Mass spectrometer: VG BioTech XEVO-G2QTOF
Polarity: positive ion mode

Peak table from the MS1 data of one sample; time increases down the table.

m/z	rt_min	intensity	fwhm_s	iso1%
158.002	1.75	8.0e2	5	-
188.090	1.75	6.2e2	3	-
244.081	1.75	8.5e2	2	-
561.227	1.75	8.5e2	3	-
116.071	1.76	6.0e2	1	-
424.151	1.76	7.0e2	1	32
262.091	1.76	5.7e2	2	-
264.106	1.76	5.6e2	1	-
101.023	1.77	1.1e3	4	-
246.097	1.77	6.4e2	2	-
563.250	1.77	1.1e3	1	-
426.159	1.77	1.2e3	2	-
401.192	1.78	6.8e2	3	-
307.081	1.78	6.2e2	1	-
136.075	1.78	1.5e3	3	-
563.242	1.78	1.3e3	2	-
426.163	1.78	1.1e3	2	21
304.163	1.79	7.2e2	2	-
307.083	1.80	1.0e3	8	32
241.155	1.80	6.1e2	2	-
170.044	1.81	2.0e3	6	-
464.212	1.81	1.1e3	3	-
304.166	1.81	9.0e2	2	-
188.055	1.82	6.7e2	1	-
166.072	1.82	5.5e2	2	-
93.069	1.82	9.1e2	4	-
142.049	1.82	9.4e2	6	-
415.208	1.83	5.9e2	2	-
563.241	1.83	9.2e2	2	-
241.155	1.83	7.5e2	3	-
269.107	1.85	6.7e2	2	-
241.152	1.86	6.2e2	1	20
136.061	1.86	8.4e2	3	11
206.102	1.87	1.2e3	3	-
181.049	1.87	1.0e3	3	-
170.047	1.87	5.6e2	1	-
276.109	1.90	5.4e2	1	-
116.070	1.90	8.0e2	8	-
161.046	1.90	6.0e2	1	-
284.098	1.92	1.0e3	2	-
391.129	1.92	1.0e3	3	-
171.029	1.92	7.4e2	4	-
171.027	1.92	7.2e2	3	-
153.017	1.92	1.1e3	4	-
125.022	1.93	1.8e3	5	-
161.043	1.93	9.6e2	4	-
341.134	1.93	9.7e2	3	-
308.089	1.93	7.6e2	4	-
167.591	1.94	6.4e2	1	-
189.038	1.94	7.0e2	2	-
297.143	1.94	5.8e2	3	-
138.054	1.94	6.9e2	3	-
256.155	1.95	7.0e2	5	-
391.126	1.95	8.0e2	1	22
462.645	1.96	7.0e2	2	29
229.155	1.96	6.0e2	3	-
138.055	1.98	5.5e2	2	-
197.081	1.98	8.0e2	2	-
247.106	1.99	5.6e2	2	-
552.176	2.00	1.6e3	3	-
180.088	2.00	1.2e3	2	-
158.002	2.00	5.6e2	3	-
211.060	2.01	8.1e2	3	-
130.966	2.01	5.6e2	11	-
175.086	2.02	1.5e3	3	-
150.054	2.02	7.9e2	5	-
181.096	2.02	5.9e2	3	-
125.065	2.03	9.7e2	8	-
232.097	2.03	8.6e2	6	-
383.144	2.06	7.1e2	2	25
143.037	2.06	6.2e2	1	-
206.103	2.07	5.4e2	3	-
181.049	2.09	1.4e3	4	13
180.089	2.09	7.4e2	2	23
342.143	2.09	9.9e2	3	-
342.139	2.11	1.1e3	2	25
281.112	2.12	6.5e2	4	-
306.117	2.12	9.2e2	3	-
342.136	2.13	6.7e2	2	-
342.148	2.13	5.9e2	1	-
153.054	2.13	6.0e2	5	-
306.120	2.14	6.8e2	1	-
253.153	2.17	5.7e2	1	-
368.099	2.19	1.2e3	1	-
139.039	2.19	1.1e3	3	-
253.146	2.20	7.3e2	1	-
413.191	2.20	1.4e3	3	-
368.101	2.21	2.0e3	2	-
158.081	2.21	1.5e3	3	-
206.047	2.22	1.4e3	4	-
234.113	2.22	1.5e3	3	-
130.965	2.22	5.8e2	4	-
250.126	2.23	7.1e2	2	-
84.044	2.23	6.7e2	2	-
253.152	2.23	6.2e2	1	-
380.149	2.25	7.8e2	3	23
192.065	2.26	8.8e2	3	-
306.186	2.26	6.2e2	1	-
454.645	2.27	6.3e2	3	-
209.091	2.27	7.4e2	2	-
146.164	2.28	6.6e2	6	-
103.054	2.28	6.0e2	2	-
309.199	2.28	1.7e3	5	-
149.059	2.28	1.5e3	3	-
131.049	2.28	1.9e3	2	-
146.088	2.29	9.0e2	5	-
183.064	2.29	1.3e3	3	-
454.645	2.30	9.0e2	1	40
121.065	2.30	6.7e2	5	-
206.047	2.31	9.4e2	3	-
413.193	2.31	1.2e3	2	-
304.139	2.31	6.6e2	1	-
603.213	2.31	9.9e2	1	-
292.198	2.32	6.9e2	1	-
301.610	2.32	1.2e3	3	-
206.049	2.33	7.5e2	1	-
130.966	2.33	7.0e2	4	-
389.163	2.33	6.1e2	1	-
197.081	2.34	1.9e3	4	-
603.221	2.34	1.4e3	4	-
292.202	2.35	1.2e3	3	-
227.105	2.35	7.7e2	1	-
316.162	2.35	7.5e2	1	-
400.155	2.35	6.5e2	2	-
195.122	2.35	5.6e2	1	-
227.102	2.36	1.5e3	3	-
130.968	2.36	5.7e2	1	-
197.080	2.36	1.5e3	2	-
334.175	2.36	1.2e3	2	-
195.123	2.37	6.5e2	1	-
316.166	2.37	1.1e3	4	-
158.002	2.37	5.4e2	6	-
676.245	2.37	1.7e3	3	34
278.606	2.37	6.1e2	2	-
389.159	2.38	1.2e3	4	21
190.107	2.38	7.3e2	2	-
333.146	2.39	1.0e3	1	-
331.080	2.39	6.1e2	2	-
389.661	2.39	5.5e2	3	45
169.049	2.39	7.9e2	2	-
333.143	2.39	1.5e3	1	-
334.172	2.40	1.4e3	1	-
113.059	2.40	9.5e2	3	-
155.033	2.40	2.0e3	4	10
137.023	2.41	8.5e2	2	-
202.108	2.41	7.4e2	1	-
292.203	2.41	8.6e2	1	-
202.105	2.42	5.4e2	2	-
137.022	2.42	8.2e2	3	-
221.123	2.42	7.9e2	3	-
278.606	2.42	5.9e2	1	-
235.115	2.43	9.8e2	3	-
334.176	2.43	7.7e2	8	-
389.160	2.43	5.5e2	1	-
501.270	2.43	5.5e2	2	44
115.038	2.44	1.9e3	3	-
265.117	2.44	1.2e3	4	-
250.191	2.44	1.7e3	4	-
292.201	2.45	1.4e3	4	-
322.212	2.45	2.0e3	4	-
308.195	2.45	1.3e3	2	-
235.120	2.45	6.7e2	2	-
177.054	2.45	1.1e3	3	-
203.139	2.46	5.7e2	2	-
250.192	2.47	8.6e2	2	-
292.205	2.48	7.0e2	2	-
481.202	2.48	7.6e2	3	-
278.607	2.49	9.3e2	3	-
178.049	2.49	7.2e2	1	-
219.050	2.50	6.4e2	3	-
334.179	2.50	5.9e2	1	-
232.096	2.50	1.8e3	3	17
229.153	2.51	5.9e2	3	-
583.277	2.51	7.6e2	2	45
292.141	2.51	7.1e2	3	-
307.164	2.51	9.9e2	3	-
236.146	2.52	1.1e3	3	-
252.145	2.52	9.8e2	2	-
232.099	2.52	8.2e2	1	-
277.599	2.52	8.0e2	5	45
229.155	2.54	6.1e2	3	-
224.091	2.54	5.8e2	2	-
158.002	2.54	6.5e2	8	-
206.045	2.54	1.1e3	3	15
236.149	2.55	5.9e2	1	-
130.967	2.56	7.1e2	5	-
402.663	2.56	5.5e2	1	57
180.102	2.57	1.4e3	2	-
122.096	2.57	2.1e3	3	-
344.197	2.57	1.5e3	3	-
322.212	2.59	6.4e2	5	-
249.121	2.60	9.1e2	3	-
282.156	2.60	5.7e2	1	-
158.961	2.61	1.4e3	13	-
418.161	2.61	8.2e2	3	-
280.135	2.61	5.5e2	2	-
193.049	2.63	9.1e2	3	-
334.178	2.63	7.4e2	2	-
239.093	2.64	1.1e3	2	-
334.176	2.64	8.8e2	2	-
247.107	2.64	6.5e2	2	-
229.155	2.64	1.1e3	5	-
239.148	2.64	8.3e2	2	-
453.638	2.65	8.7e2	3	47
179.034	2.66	1.6e3	2	22
601.208	2.66	8.2e2	2	-
165.091	2.66	7.3e2	2	-
298.095	2.66	1.3e3	2	-
461.192	2.66	5.8e2	3	-
249.124	2.66	5.4e2	1	-
454.646	2.67	5.9e2	3	-
176.107	2.67	9.2e2	3	-
151.075	2.67	1.1e3	3	-
601.199	2.67	6.5e2	2	-
311.159	2.67	5.9e2	3	-
393.058	2.68	2.0e3	4	-
194.136	2.68	5.4e2	1	-
350.207	2.68	7.8e2	3	30
248.128	2.68	7.0e2	3	-
286.153	2.68	6.0e2	2	-
762.113	2.68	6.1e2	2	-
145.028	2.69	1.1e3	3	-
1115.192	2.69	6.5e2	2	-
165.044	2.69	1.3e3	4	-
358.204	2.69	1.4e3	3	23
1116.201	2.69	8.3e2	1	-
181.049	2.69	2.0e3	4	-
337.093	2.69	6.6e2	2	-
1117.188	2.69	5.8e2	1	-
325.091	2.70	1.3e3	4	-
1116.183	2.70	6.8e2	1	-
207.101	2.70	5.7e2	3	-
353.086	2.70	1.7e3	4	-
1117.207	2.70	1.0e3	2	50
762.102	2.70	6.1e2	1	-
763.113	2.70	6.4e2	2	-
500.239	2.71	7.3e2	3	-
288.014	2.71	6.0e2	1	-
357.104	2.71	5.4e2	1	-
288.120	2.71	5.9e2	2	-
1118.198	2.71	5.4e2	2	-
229.148	2.71	6.6e2	1	-
280.138	2.72	8.5e2	3	-
449.196	2.72	9.2e2	4	16
403.150	2.72	6.4e2	2	-
282.153	2.72	8.2e2	3	-
288.116	2.72	5.9e2	2	-
193.048	2.72	5.7e2	1	-
354.093	2.73	6.7e2	4	-
454.655	2.73	5.4e2	1	-
289.113	2.73	1.2e3	4	-
461.188	2.73	6.2e2	3	28
307.170	2.73	7.5e2	1	29
165.050	2.73	6.1e2	1	-
132.044	2.74	1.9e3	3	11
364.132	2.75	5.6e2	4	-
454.641	2.76	5.7e2	3	-
438.139	2.76	1.7e3	3	26
526.168	2.76	8.8e2	1	30
182.569	2.76	6.5e2	3	-
275.090	2.76	6.1e2	2	-
145.049	2.76	7.5e2	2	-
281.143	2.76	7.2e2	1	-
516.197	2.77	6.9e2	1	-
559.192	2.78	5.5e2	1	-
132.080	2.79	9.2e2	2	-
144.081	2.79	6.8e2	2	-
615.267	2.79	6.0e2	1	49
615.284	2.79	7.1e2	1	-
601.209	2.79	6.0e2	2	40
438.136	2.80	7.4e2	1	-
207.101	2.80	8.5e2	6	-
137.086	2.81	1.9e3	4	-
105.069	2.82	1.4e3	3	-
521.277	2.82	6.2e2	3	32
438.140	2.83	7.4e2	3	-
556.275	2.84	5.9e2	2	-
490.172	2.84	5.6e2	1	-
387.144	2.84	6.9e2	1	-
137.060	2.85	7.5e2	2	-
490.181	2.85	6.6e2	1	-
387.148	2.85	5.4e2	1	-
158.081	2.86	1.2e3	2	-
387.142	2.87	7.8e2	1	-
556.278	2.87	6.4e2	2	44
165.055	2.88	6.2e2	1	-
603.216	2.88	5.9e2	3	-
773.214	2.88	5.7e2	1	-
137.088	2.88	7.0e2	1	14
434.275	2.88	5.5e2	2	-
532.193	2.89	1.1e3	1	-
165.053	2.89	6.9e2	1	-
250.132	2.89	5.9e2	3	-
207.102	2.89	6.5e2	3	-
195.065	2.90	1.9e3	3	-
454.646	2.91	8.3e2	6	51
453.639	2.91	6.9e2	5	-
388.149	2.91	6.2e2	2	-
532.197	2.92	1.5e3	2	33
183.065	2.93	1.1e3	3	-
461.192	2.93	6.5e2	2	29
325.095	2.94	6.4e2	3	-
775.225	2.95	8.2e2	3	-
603.212	2.95	6.2e2	1	-
207.102	2.95	6.0e2	2	-
840.315	2.95	7.5e2	1	-
490.173	2.96	7.9e2	3	-
158.002	2.96	6.5e2	6	-
775.212	2.96	5.7e2	1	-
205.096	2.96	6.3e2	1	-
603.218	2.97	1.5e3	2	-
454.646	2.97	5.8e2	3	-
840.332	2.98	6.3e2	1	-
153.053	2.98	6.7e2	2	-
773.221	3.00	8.3e2	1	-
841.319	3.00	5.4e2	1	-
158.961	3.00	1.2e3	12	-
158.002	3.00	5.6e2	5	-
188.072	3.01	6.4e2	1	-
841.325	3.03	6.0e2	1	-
265.155	3.03	1.9e3	4	-
603.221	3.03	1.2e3	3	-
339.107	3.03	1.0e3	2	-
759.226	3.03	6.7e2	2	-
841.309	3.03	6.1e2	1	-
840.318	3.04	1.3e3	2	-
165.054	3.04	1.0e3	2	13
449.109	3.04	6.2e2	2	33
339.112	3.04	1.0e3	1	-
193.049	3.05	1.3e3	2	-
822.311	3.05	5.5e2	2	-
472.243	3.05	1.3e3	2	-
503.258	3.05	8.3e2	3	31
120.043	3.05	6.4e2	1	-
309.090	3.05	9.4e2	1	-
354.093	3.06	6.7e2	1	-
506.198	3.06	6.1e2	1	-
337.091	3.07	1.1e3	3	-
560.612	3.07	1.1e3	2	-
736.653	3.07	5.6e2	1	59
506.207	3.07	5.4e2	1	-
145.028	3.07	1.5e3	3	-
309.090	3.07	8.6e2	1	-
758.235	3.07	6.9e2	1	-
354.088	3.07	7.2e2	1	-
543.133	3.07	5.8e2	1	40
181.049	3.08	1.7e3	5	-
190.049	3.08	7.6e2	2	-
707.178	3.08	6.0e2	2	-
551.117	3.08	5.8e2	2	52
736.154	3.08	9.9e2	2	-
558.109	3.08	8.1e2	1	-
561.112	3.08	7.3e2	3	-
601.086	3.08	5.8e2	1	-
179.035	3.08	7.4e2	2	-
175.144	3.08	6.1e2	1	-
169.049	3.08	1.1e3	3	-
1116.208	3.08	9.2e2	3	86
736.666	3.09	7.4e2	2	-
558.615	3.09	6.4e2	1	-
840.326	3.09	5.5e2	3	-
558.114	3.10	5.6e2	1	-
1117.224	3.10	6.8e2	1	-
401.165	3.10	5.8e2	1	-
854.328	3.10	5.7e2	1	-
762.116	3.10	5.5e2	1	-
1116.219	3.11	5.5e2	1	-
295.129	3.11	7.1e2	2	-
763.107	3.11	6.2e2	2	-
560.608	3.11	5.7e2	1	-
179.033	3.11	8.6e2	3	-
757.232	3.12	1.4e3	0	-
183.066	3.12	9.5e2	3	-
145.029	3.12	5.6e2	2	-
219.149	3.13	1.9e3	4	-
854.341	3.13	6.9e2	2	-
165.053	3.15	2.0e3	3	-
131.070	3.15	1.2e3	3	-
474.253	3.15	9.3e2	2	-
427.135	3.15	6.5e2	2	-
595.165	3.15	7.7e2	3	37
449.108	3.15	1.4e3	3	33
322.123	3.15	1.4e3	4	-
344.134	3.15	5.5e2	3	-
854.330	3.16	6.5e2	1	66
340.190	3.16	5.4e2	1	-
217.155	3.16	9.0e2	3	-
612.162	3.16	5.4e2	3	-
469.214	3.18	7.7e2	1	-
158.961	3.18	9.5e2	8	-
353.088	3.18	6.1e2	1	-
581.263	3.18	8.0e2	3	-
316.166	3.18	8.7e2	3	27
502.255	3.19	7.8e2	2	-
158.002	3.19	5.7e2	5	-
470.226	3.19	1.0e3	3	-
131.085	3.20	1.1e3	3	-
191.106	3.20	1.4e3	4	-
317.126	3.20	7.0e2	3	-
158.965	3.20	5.6e2	0	-
